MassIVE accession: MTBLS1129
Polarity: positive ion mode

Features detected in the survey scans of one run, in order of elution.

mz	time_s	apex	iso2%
331.209	210	9.3e3	-
687.710	210	3.6e3	-
98.984	211	5.3e3	-
734.760	211	2.4e4	-
318.877	211	1.0e4	-
101.952	211	7.9e3	-
710.226	211	3.4e3	-
703.571	212	3.3e3	-
724.702	213	3.5e3	-
236.999	213	3.5e3	-
621.392	213	3.3e3	-
544.028	213	3.2e3	-
282.903	214	3.7e3	-
648.305	214	3.3e3	-
648.766	214	3.9e3	-
643.405	214	3.2e3	-
706.871	216	1.4e4	-
714.854	216	1.3e4	-
613.342	216	1.0e4	-
725.844	216	4.4e3	-
665.428	216	3.2e3	-
476.908	216	1.2e4	-
236.168	216	5.2e3	-
733.832	216	4.0e3	-
717.862	216	4.0e3	-
295.049	217	5.0e3	-
703.575	217	4.7e3	-
149.060	217	1.5e4	-
217.104	217	6.3e3	-
199.131	217	5.2e3	-
272.936	218	9.0e3	-
646.327	218	4.6e3	-
82.014	218	3.9e3	-
646.574	218	6.9e3	-
646.321	218	4.9e3	-
312.153	218	4.0e3	-
709.444	219	3.9e3	-
234.203	219	3.9e3	-
237.002	219	3.2e3	-
331.204	219	4.8e3	-
